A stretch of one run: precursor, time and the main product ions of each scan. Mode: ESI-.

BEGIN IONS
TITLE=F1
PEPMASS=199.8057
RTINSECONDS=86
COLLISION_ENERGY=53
61.988 2
68.042 2
91.989 2
91.994 2
107.990 2
113.044 2
162.840 100
164.837 91
169.203 2
199.806 49
END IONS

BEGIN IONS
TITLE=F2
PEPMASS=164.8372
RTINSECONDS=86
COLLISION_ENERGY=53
68.014 4
68.998 4
91.992 6
95.984 4
135.852 3
164.838 100
END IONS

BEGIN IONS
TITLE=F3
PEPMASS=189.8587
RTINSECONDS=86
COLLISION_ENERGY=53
52.915 2
61.988 100
91.990 3
135.841 2
143.866 55
160.904 3
161.877 47
175.020 3
184.927 3
189.860 7
END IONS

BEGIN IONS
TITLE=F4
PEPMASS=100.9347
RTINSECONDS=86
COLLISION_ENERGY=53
83.117 7
83.932 11
91.992 15
100.935 100
END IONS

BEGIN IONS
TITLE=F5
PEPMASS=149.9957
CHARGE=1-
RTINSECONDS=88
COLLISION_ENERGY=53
84.105 8
88.023 8
91.987 12
91.993 21
106.006 42
149.996 100
END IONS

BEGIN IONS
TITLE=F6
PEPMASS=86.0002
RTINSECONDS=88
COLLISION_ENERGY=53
86.000 100
END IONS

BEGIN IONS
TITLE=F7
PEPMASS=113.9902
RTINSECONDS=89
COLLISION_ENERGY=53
68.996 100
69.999 88
91.991 7
113.990 5
END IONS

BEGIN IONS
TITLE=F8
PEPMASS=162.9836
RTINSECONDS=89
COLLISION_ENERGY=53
61.988 36
91.989 23
91.994 19
118.994 100
END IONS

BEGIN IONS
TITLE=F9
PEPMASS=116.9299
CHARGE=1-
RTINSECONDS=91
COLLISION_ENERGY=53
73.030 4
90.011 3
91.990 3
99.927 100
99.949 1
116.930 53
END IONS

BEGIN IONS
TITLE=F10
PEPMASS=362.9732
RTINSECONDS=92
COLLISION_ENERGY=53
53.973 2
84.991 100
91.988 4
91.993 3
168.813 2
191.899 3
226.143 2
230.094 2
238.161 2
END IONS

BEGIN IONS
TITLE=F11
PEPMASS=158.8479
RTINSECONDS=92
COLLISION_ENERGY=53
68.996 96
79.103 6
112.987 8
158.848 100
END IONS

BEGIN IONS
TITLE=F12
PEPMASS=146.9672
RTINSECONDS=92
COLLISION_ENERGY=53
58.959 2
61.988 100
87.926 3
91.992 2
102.950 3
115.923 1
117.921 2
123.949 1
END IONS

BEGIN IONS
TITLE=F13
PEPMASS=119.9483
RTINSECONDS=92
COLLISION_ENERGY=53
59.722 2
61.988 100
62.238 2
63.273 2
69.686 2
78.556 1
84.603 1
91.570 2
91.990 3
105.958 1
END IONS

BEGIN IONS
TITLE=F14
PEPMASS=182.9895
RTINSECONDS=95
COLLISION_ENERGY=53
68.996 100
112.987 25
END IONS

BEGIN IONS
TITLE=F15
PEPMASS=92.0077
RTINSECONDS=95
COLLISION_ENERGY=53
55.894 92
63.949 100
END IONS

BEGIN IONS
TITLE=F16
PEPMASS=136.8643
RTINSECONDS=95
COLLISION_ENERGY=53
91.989 3
92.921 5
93.035 6
99.927 5
127.098 3
136.864 100
END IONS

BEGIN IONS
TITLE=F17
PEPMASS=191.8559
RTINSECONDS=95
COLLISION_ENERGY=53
61.988 100
66.010 13
91.992 5
92.999 4
98.093 3
145.863 49
163.874 36
191.855 4
END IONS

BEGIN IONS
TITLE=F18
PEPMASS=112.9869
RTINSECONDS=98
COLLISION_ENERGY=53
68.996 100
112.987 4
END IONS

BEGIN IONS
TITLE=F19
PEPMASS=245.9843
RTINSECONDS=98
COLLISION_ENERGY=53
61.988 100
68.996 1
END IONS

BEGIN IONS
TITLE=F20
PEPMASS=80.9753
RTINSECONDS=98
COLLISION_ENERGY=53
55.989 91
57.255 96
60.493 79
70.723 100
END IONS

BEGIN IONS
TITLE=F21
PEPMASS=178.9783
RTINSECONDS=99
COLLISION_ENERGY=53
84.991 100
91.991 10
116.991 6
150.045 6
158.953 20
END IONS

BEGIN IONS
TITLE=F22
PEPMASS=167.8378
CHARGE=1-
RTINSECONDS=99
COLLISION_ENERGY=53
64.944 5
66.010 12
91.992 14
132.869 100
167.838 9
END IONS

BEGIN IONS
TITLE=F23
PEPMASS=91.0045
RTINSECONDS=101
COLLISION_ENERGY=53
50.791 91
54.359 100
57.573 87
58.848 95
69.060 96
END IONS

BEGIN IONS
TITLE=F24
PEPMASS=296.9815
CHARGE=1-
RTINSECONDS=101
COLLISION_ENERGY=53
68.996 100
112.987 16
END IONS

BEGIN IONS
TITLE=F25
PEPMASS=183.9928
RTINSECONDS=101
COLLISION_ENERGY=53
68.996 100
69.999 48
91.993 1
112.987 11
113.990 25
137.906 6
END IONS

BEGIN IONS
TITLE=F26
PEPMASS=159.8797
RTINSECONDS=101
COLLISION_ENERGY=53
61.988 35
100.975 14
139.042 13
141.870 100
159.880 97
END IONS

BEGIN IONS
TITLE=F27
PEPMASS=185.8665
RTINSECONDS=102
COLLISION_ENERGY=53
61.988 100
91.993 9
95.939 6
111.984 6
139.874 71
139.904 23
157.885 44
END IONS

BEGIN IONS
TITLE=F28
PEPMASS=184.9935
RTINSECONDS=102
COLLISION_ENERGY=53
68.996 100
69.999 4
70.958 3
91.989 5
92.011 3
114.991 23
115.858 3
END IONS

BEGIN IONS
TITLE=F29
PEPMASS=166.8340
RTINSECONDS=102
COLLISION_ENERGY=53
68.996 100
144.736 3
166.834 26
END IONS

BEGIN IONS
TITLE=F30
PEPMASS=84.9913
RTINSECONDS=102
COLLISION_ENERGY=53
53.274 4
56.626 5
59.213 5
61.883 5
66.266 4
84.991 100
END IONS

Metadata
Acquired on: Thermo Q Exactive Orbitrap
Run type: blank
Data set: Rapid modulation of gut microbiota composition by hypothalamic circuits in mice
